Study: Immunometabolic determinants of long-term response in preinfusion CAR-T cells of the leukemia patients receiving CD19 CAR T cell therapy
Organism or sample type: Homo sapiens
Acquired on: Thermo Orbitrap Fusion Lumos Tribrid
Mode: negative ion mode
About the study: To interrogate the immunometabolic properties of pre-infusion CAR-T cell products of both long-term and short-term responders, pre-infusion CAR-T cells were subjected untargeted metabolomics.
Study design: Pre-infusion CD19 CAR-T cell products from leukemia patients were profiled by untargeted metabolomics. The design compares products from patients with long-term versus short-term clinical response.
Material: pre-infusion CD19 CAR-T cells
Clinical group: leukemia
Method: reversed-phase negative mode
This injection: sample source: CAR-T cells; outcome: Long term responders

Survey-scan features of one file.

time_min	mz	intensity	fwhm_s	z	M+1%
3.21	187.0757	5.3e4	3	-	-
3.21	304.9768	5.1e4	5	-	-
3.22	202.0900	3.6e5	10	-	-
3.22	111.0201	1.0e5	14	-	-
3.22	201.6845	1.0e5	3	-	-
3.23	124.0770	1.6e5	3	-	-
3.23	322.9681	1.1e5	7	1	12
3.23	202.0993	1.0e5	5	-	-
3.23	329.0047	7.9e4	7	-	-
3.23	322.0523	5.4e4	8	-	-
3.24	447.9276	6.6e4	9	-	-
3.29	202.0612	1.8e5	11	-	-
3.29	202.0503	6.3e4	5	-	-
3.34	276.0176	7.9e4	6	-	-
3.35	115.9209	1.1e5	4	-	-
3.36	121.0446	1.5e5	5	-	-
3.38	202.0579	1.5e5	11	-	-
3.38	285.9088	6.0e4	71	-	-
3.39	114.9342	8.0e4	42	-	-
3.45	117.9288	2.3e5	18	-	-
3.45	115.9209	9.6e4	4	-	-
3.45	229.8745	6.4e4	71	-	-
3.45	318.0768	5.7e4	10	-	-
3.45	252.9164	5.2e4	71	-	-
3.45	257.9138	5.0e4	44	-	-
3.45	201.6815	5.6e4	4	-	-
3.45	180.9737	5.3e4	71	-	-
3.48	655.1095	5.1e4	10	1	34
3.49	633.1274	2.3e5	10	1	24
3.49	664.0574	1.3e5	10	1	66
3.49	115.9208	1.0e5	3	-	-
3.49	202.4741	7.0e4	18	-	-
3.49	202.0517	6.3e4	6	-	-
3.49	178.9781	5.1e4	69	-	-
3.50	118.9270	5.0e4	5	-	-
3.56	383.1148	5.3e4	5	-	-
3.57	117.9288	2.1e5	5	-	-
3.62	321.0496	6.6e4	9	1	11
3.65	235.9444	8.8e4	7	-	-
3.65	225.9158	5.9e4	6	-	-
3.66	281.9502	7.1e4	7	-	-
3.69	174.9563	2.8e5	72	-	-
3.69	198.9376	2.0e5	72	-	-
3.69	307.8562	1.7e5	71	-	-
3.69	146.9661	1.2e5	65	-	-
3.69	102.9489	7.8e4	73	-	-
3.70	117.9288	1.9e5	14	-	-
3.70	161.0459	1.5e5	309	1	7
3.70	258.9159	6.0e4	44	-	-
3.70	136.9100	5.4e4	72	-	-
3.70	118.9270	5.0e4	6	-	-
3.74	135.9022	1.0e5	26	-	-
3.74	115.9209	9.4e4	20	-	-
3.74	158.9788	6.0e4	72	-	-
3.74	202.0543	5.7e4	8	-	-
3.78	127.0151	1.2e5	27	1	7
3.84	131.0351	8.7e4	5	-	-
3.86	117.9288	1.6e5	8	-	-
3.86	218.0670	5.5e4	6	-	-
3.87	127.0151	1.2e5	3	-	-
3.87	117.0194	1.0e5	4	-	-
3.87	180.8999	8.0e4	71	-	-
3.87	132.8680	5.9e4	112	-	-
3.89	127.8704	1.2e5	25	-	-
3.92	336.8591	5.5e4	44	-	-
3.93	160.8423	1.3e5	72	-	-
3.93	206.9720	6.2e4	71	-	-
3.93	187.8614	6.2e4	56	-	-
3.93	202.0539	6.1e4	5	-	-
3.93	170.8712	6.0e4	71	-	-
3.93	375.8438	5.6e4	43	-	-
3.94	146.9388	4.0e5	73	-	-
3.94	162.8394	1.1e5	72	-	-
3.95	112.9994	2.7e5	105	-	-
3.95	121.0446	1.4e5	8	1	5
3.95	127.0151	1.2e5	6	1	8
3.95	131.0352	1.0e5	7	-	-
3.95	201.6850	7.2e4	4	-	-
3.96	665.1841	3.4e5	2	1	26
3.96	335.0614	3.1e5	2	1	11
3.96	282.0847	3.0e5	2	1	12
3.96	411.9964	2.9e5	2	1	45
3.96	994.3141	2.2e5	2	2	78
3.96	971.3114	1.2e5	2	2	96
3.96	117.0194	1.2e5	4	-	-
3.96	751.2339	8.8e4	2	2	68
3.96	401.9678	6.7e4	2	1	16
3.96	391.9391	5.3e4	3	-	-
3.96	268.0710	5.1e4	3	-	-
3.96	135.0314	1.5e5	3	-	-
3.96	364.1190	7.4e4	2	-	-
3.96	306.0769	6.3e4	6	-	-
3.98	202.0566	1.3e5	11	-	-
3.98	128.0355	1.1e5	44	-	-
3.98	400.0801	7.2e4	3	1	12
4.00	117.0195	1.5e5	3	-	-
4.02	462.0675	1.7e5	4	1	14
4.02	486.2212	8.3e4	2	-	-
4.02	283.0687	7.8e4	3	-	-
4.02	159.8604	6.1e4	5	-	-
4.03	202.0900	3.3e5	6	-	-
4.03	352.8541	1.0e5	5	-	-
4.03	202.4752	9.9e4	3	3	38
4.03	202.0416	7.3e4	5	-	-
4.04	117.0195	1.5e5	8	-	-
4.04	126.9052	1.4e5	8	-	-
4.04	129.0195	1.3e5	146	1	7
4.04	186.0776	1.2e5	3	-	-
4.04	121.0446	1.2e5	6	-	-
4.04	197.9036	5.0e4	6	-	-
4.05	217.8657	1.7e5	5	-	-
4.05	209.8336	6.0e4	5	-	-
4.05	135.9022	5.7e4	6	-	-
4.05	420.8416	5.0e4	5	-	-
4.10	188.9133	5.1e4	4	-	-
4.11	126.9052	2.0e5	5	-	-
4.11	127.0151	1.2e5	11	-	-
4.12	131.0352	2.5e5	24	-	-
4.12	122.0250	1.2e5	6	-	-
4.12	111.0202	9.3e4	4	-	-
4.13	215.8686	3.8e5	2	-	-
4.13	207.8364	2.9e5	3	-	-
4.13	205.8390	2.7e5	3	-	-
4.13	197.8091	2.2e5	9	-	-
4.13	706.1372	2.1e5	2	1	28
4.13	195.8118	1.7e5	9	-	-
4.13	125.8734	1.6e5	3	-	-
4.13	376.1188	1.2e5	2	-	-
4.13	157.8633	1.1e5	4	-	-
4.13	127.8704	1.0e5	3	-	-
4.13	199.8065	1.0e5	9	-	-
4.13	365.1358	8.3e4	2	-	-
4.16	378.1347	2.1e5	3	1	13
4.19	550.1522	3.4e5	3	1	38
4.19	596.1577	3.0e5	3	1	28
4.19	430.0751	2.2e5	4	-	-
4.19	126.9053	1.5e5	4	-	-
4.19	386.0852	1.5e5	3	1	18
4.19	476.0806	1.0e5	4	1	20
4.19	233.0628	9.6e4	4	1	11
4.19	499.0703	6.6e4	4	1	21
4.19	472.0861	5.4e4	3	1	34
4.20	197.0660	3.6e5	3	1	6
4.20	215.0756	1.7e5	3	1	9
4.20	352.0092	7.7e4	3	1	18
4.20	199.0819	7.4e4	3	-	-
4.20	148.0488	6.6e4	3	-	-
4.20	167.0546	6.1e4	3	-	-
4.21	121.0447	1.1e5	5	-	-
4.21	213.0600	7.4e4	3	-	-
4.21	231.0706	5.9e4	3	-	-
4.21	151.0598	5.0e4	3	-	-
4.22	311.0058	3.4e5	6	1	11
4.23	122.0250	1.0e5	5	1	11
4.23	309.9980	7.0e4	7	-	-
4.24	111.0202	9.0e4	6	-	-
4.30	218.1035	2.2e5	3	1	10
4.30	117.0195	1.1e5	9	-	-
4.32	113.0246	5.0e4	149	-	-
4.32	472.1592	5.0e4	3	-	-
4.32	128.0355	1.2e5	39	-	-
4.32	121.0446	1.2e5	50	-	-
4.33	122.0249	1.2e5	14	-	-
4.33	117.0195	1.1e5	2	-	-
4.33	111.0202	1.1e5	6	-	-
4.33	102.9489	5.0e4	15	-	-
4.34	190.9289	4.0e5	15	-	-
4.34	146.9389	2.6e5	15	1	3
4.34	127.0151	1.4e5	9	-	-
4.34	144.9235	6.0e4	15	-	-
4.35	202.0611	1.3e5	13	-	-
4.37	197.8090	8.5e4	4	-	-
4.37	205.8391	8.4e4	8	-	-
4.37	207.8364	8.3e4	6	-	-
4.37	225.8976	7.5e4	11	-	-
4.37	195.8118	6.7e4	4	-	-
4.37	160.8423	5.9e4	10	-	-
4.37	198.9377	5.4e4	15	-	-
4.38	215.8687	1.0e5	9	-	-
4.38	217.8656	6.4e4	9	-	-
4.38	162.8394	5.5e4	10	-	-
4.39	145.9311	1.4e5	16	-	-
4.40	126.9052	3.5e5	17	-	-
4.40	207.9308	1.6e5	15	-	-
4.40	719.7625	8.6e4	3	2	68
4.43	199.0082	8.4e4	9	-	-
4.44	116.0355	7.3e4	25	-	-
4.45	127.0151	1.4e5	23	-	-
4.45	111.0201	1.1e5	8	-	-
4.48	120.0566	1.2e5	3	-	-
4.49	379.0500	2.5e5	5	-	-
4.49	291.9989	6.8e4	5	-	-
4.50	325.1308	3.3e5	4	-	-
4.50	120.0569	3.1e5	3	-	-
4.50	341.0957	2.4e5	4	-	-
4.50	202.0923	2.4e5	5	-	-
4.50	530.1203	2.4e5	4	-	-
4.50	233.9933	1.7e5	5	-	-
4.50	202.0963	1.5e5	3	-	-
4.50	165.0501	1.4e5	4	-	-
4.50	133.0602	1.3e5	2	-	-
4.50	359.0688	1.3e5	3	-	-
4.50	552.1025	1.3e5	5	1	44
4.50	355.0570	1.2e5	4	-	-
4.50	105.0743	1.1e5	2	-	-
4.50	151.3274	1.0e5	2	-	-
4.50	202.4752	9.4e4	5	3	41
4.50	201.6856	9.0e4	3	-	-
4.50	195.0609	8.9e4	3	-	-
4.50	172.0495	8.6e4	5	-	-
4.50	149.0649	7.9e4	3	-	-
4.50	136.0518	7.7e4	3	-	-
4.50	392.0371	7.4e4	5	-	-
4.50	201.9987	7.0e4	4	-	-
4.50	190.0819	6.9e4	3	-	-
4.50	183.0606	6.5e4	3	-	-
4.50	187.0614	5.2e4	14	-	-
4.50	361.0641	5.0e4	3	-	-
4.51	347.1128	3.7e5	5	-	-
4.51	219.0581	2.3e5	5	-	-
4.51	150.8160	1.2e5	3	-	-
4.51	269.9699	1.0e5	5	-	-
4.51	354.0652	8.2e4	4	1	39
4.51	151.3249	6.6e4	3	-	-
4.51	363.0779	6.2e4	5	-	-
4.51	143.0353	5.7e4	117	-	-
4.51	352.0660	5.6e4	3	-	-
4.51	325.1187	5.0e4	3	-	-
4.52	145.0509	2.4e5	19	-	-
4.52	275.9356	2.2e5	5	-	-
4.52	277.9326	1.4e5	5	-	-
4.52	207.0054	7.0e4	6	-	-
4.52	209.0291	5.9e4	5	-	-
4.52	240.9668	5.7e4	6	-	-
4.53	311.9125	1.8e5	5	-	-
4.53	313.9095	1.6e5	5	-	-
4.53	784.1498	1.2e5	6	1	34
4.53	369.0947	1.0e5	6	-	-
4.53	808.3122	6.2e4	23	-	-
4.53	315.9064	5.4e4	5	-	-
4.54	295.9932	3.1e5	7	-	-
4.54	1060.9276	7.5e4	2	2	104
4.54	235.0231	6.5e4	6	-	-
4.55	241.0402	7.5e4	5	-	-
4.56	229.1557	9.4e4	3	-	-
4.57	152.1167	2.2e5	3	-	-
4.57	129.0195	8.1e4	28	-	-
4.58	274.0891	6.5e4	4	-	-
4.59	202.0570	7.4e4	12	-	-
4.63	126.9052	3.7e5	30	-	-
4.63	143.0716	5.1e4	22	-	-
4.66	111.0201	1.1e5	12	-	-
4.67	122.0249	1.2e5	31	-	-
4.68	112.9994	2.4e5	30	-	-
4.68	202.0900	2.0e5	10	-	-
4.68	202.0581	5.0e4	5	-	-
4.71	124.1221	9.8e4	3	-	-
4.74	116.0354	7.0e4	27	-	-
4.75	195.8118	1.0e5	30	-	-
4.76	125.0358	7.8e4	30	-	-
4.77	129.0559	7.6e4	38	-	-
4.80	141.0308	8.8e4	43	-	-
4.80	109.0409	6.8e4	34	-	-
4.83	111.0202	1.1e5	12	-	-
4.83	247.1283	6.1e4	3	-	-
4.84	387.0256	1.8e5	4	1	14
4.84	404.0157	1.1e5	3	1	15
4.88	202.0899	2.3e5	13	1	12
4.88	420.1451	1.7e5	2	1	16
4.88	201.6825	7.1e4	6	-	-
4.89	190.9288	3.6e5	28	1	3
4.89	171.0124	3.6e5	3	1	9
4.89	207.9307	3.4e5	12	1	4
4.89	174.9564	3.3e5	24	-	-
4.89	146.9662	2.2e5	14	-	-
4.89	225.8975	1.7e5	9	-	-
4.89	157.0510	1.2e5	31	-	-
4.89	231.9318	9.5e4	27	1	12
4.89	198.9377	7.9e4	12	-	-
4.89	158.9789	7.1e4	23	-	-
4.89	239.9032	6.3e4	5	-	-
4.89	307.8563	5.7e4	24	-	-
4.89	352.8542	5.5e4	9	-	-
4.89	129.9760	5.2e4	9	-	-
4.90	145.9311	2.8e5	12	-	-
4.90	217.8656	1.4e5	23	-	-
4.90	123.9466	5.9e4	28	-	-
4.90	173.9264	5.1e4	26	-	-
4.90	227.8945	5.0e4	9	-	-
4.91	146.9389	2.5e5	28	-	-
4.91	219.8457	6.6e4	9	-	-
4.91	202.4734	6.3e4	13	-	-
4.91	144.9236	5.9e4	31	-	-
4.91	180.9737	5.0e4	21	-	-
4.94	159.0666	2.4e5	7	1	8
4.95	202.0580	1.8e5	3	-	-
4.96	111.0201	1.0e5	4	-	-
4.96	128.0355	9.7e4	9	-	-
4.97	215.8686	2.6e5	23	-	-
4.97	207.8363	2.3e5	23	-	-
4.97	205.8390	2.3e5	23	-	-
4.97	197.8091	1.4e5	9	-	-
4.97	121.0297	1.3e5	23	-	-
4.97	162.8394	1.1e5	27	-	-
4.97	160.8423	1.1e5	27	-	-
4.97	125.8734	1.1e5	23	-	-
4.97	199.8065	6.4e4	21	-	-
4.97	209.8335	6.4e4	23	-	-
4.97	127.8704	6.4e4	23	-	-
4.97	178.0513	6.3e4	3	-	-
4.97	255.8224	6.1e4	13	-	-
4.97	257.8194	5.8e4	26	-	-
4.97	202.1024	5.5e4	24	-	-
4.98	115.9209	8.2e4	27	-	-
4.98	157.8633	6.8e4	22	-	-
4.99	202.0612	1.9e5	12	-	-
4.99	202.0454	7.6e4	3	-	-
5.01	129.0196	6.0e4	3	-	-
5.03	111.0202	9.5e4	4	-	-
5.04	165.0196	2.8e5	2	1	9
5.04	215.8686	2.1e5	2	-	-
5.04	225.8976	1.4e5	2	-	-
5.04	217.8656	1.4e5	2	-	-
5.04	125.8734	1.0e5	2	-	-
5.04	129.0195	7.4e4	3	-	-
5.04	157.8633	7.1e4	2	-	-
5.04	127.8704	6.2e4	2	-	-
5.04	239.9031	5.9e4	2	-	-
5.10	112.9995	2.2e5	8	-	-
5.11	127.0152	1.1e5	8	-	-
5.11	122.0250	1.0e5	11	-	-
5.12	202.0608	1.5e5	5	-	-
5.12	111.0202	9.2e4	4	-	-
5.12	116.0355	5.9e4	9	-	-
5.14	128.0356	9.4e4	5	-	-
5.15	202.0995	8.5e4	9	-	-
5.17	215.0925	5.0e4	12	-	-
5.19	111.0202	1.1e5	6	-	-
5.19	129.0196	7.3e4	8	-	-
5.22	186.1138	5.8e4	4	-	-
5.26	273.0983	1.2e5	5	1	11
5.29	165.0754	6.4e4	4	-	-
5.33	126.9052	3.5e5	78	-	-
5.33	122.0250	1.2e5	11	-	-
5.34	127.0151	1.3e5	97	-	-
5.34	121.0297	1.0e5	45	-	-
5.35	114.0198	5.0e4	74	-	-
5.36	131.0716	7.8e4	21	-	-
5.36	202.0546	7.8e4	8	-	-
5.43	116.0355	7.2e4	96	-	-
5.44	122.0250	1.2e5	68	-	-
5.44	273.0982	1.1e5	5	1	12
5.45	117.0195	1.0e5	103	-	-
5.51	106.0412	9.0e4	15	-	-
5.51	122.0362	6.4e4	20	-	-
5.52	145.0873	5.5e4	8	-	-
5.60	202.0573	1.6e5	3	-	-
5.60	165.0753	1.4e5	4	1	9
5.60	275.0732	1.2e5	4	-	-
5.60	162.9991	8.2e4	41	-	-
5.61	194.9892	9.9e4	41	-	-
5.61	130.9928	9.9e4	52	-	-
5.62	179.0353	5.0e4	6	-	-
5.63	202.0580	1.3e5	5	-	-
5.66	202.0898	2.2e5	11	-	-
5.67	313.0809	9.4e4	3	-	-
5.67	201.6849	5.4e4	6	-	-
5.69	171.0666	2.9e5	5	1	7
5.69	127.0767	8.8e4	5	-	-
5.73	226.9951	1.6e5	47	-	-
5.77	353.0494	9.6e4	4	1	24
5.83	199.0989	6.5e4	8	-	-
5.84	173.0822	1.3e5	5	-	-
5.84	153.0309	5.8e4	39	-	-
5.86	228.9940	1.9e5	40	1	6
5.90	202.0612	1.8e5	13	-	-
5.93	168.9897	9.2e4	32	-	-
5.98	202.0550	7.8e4	6	-	-
6.02	111.0202	1.3e5	75	-	-
6.03	165.0308	6.3e4	8	-	-
6.04	223.0284	5.7e4	3	-	-
6.08	227.0926	1.8e5	4	1	11
6.13	125.0359	1.1e5	38	-	-
6.13	141.0308	9.2e4	46	-	-
6.13	128.0355	1.3e5	98	-	-
6.13	121.0446	1.1e5	106	-	-
6.13	182.0097	5.5e4	12	-	-
6.13	113.0358	5.5e4	40	-	-
6.17	145.0872	8.7e4	5	-	-
6.18	112.9994	2.5e5	76	-	-
6.18	202.0604	1.3e5	11	-	-
6.18	116.0256	5.6e4	43	-	-
6.22	109.0409	1.6e5	31	-	-
6.22	136.0518	8.9e4	34	-	-
6.23	137.0358	1.3e5	73	-	-
6.23	122.0362	1.1e5	32	-	-
6.23	134.0364	1.0e5	35	-	-
6.23	152.0468	6.0e4	37	-	-
6.23	123.0202	6.0e4	38	-	-
6.23	140.0468	5.2e4	31	-	-
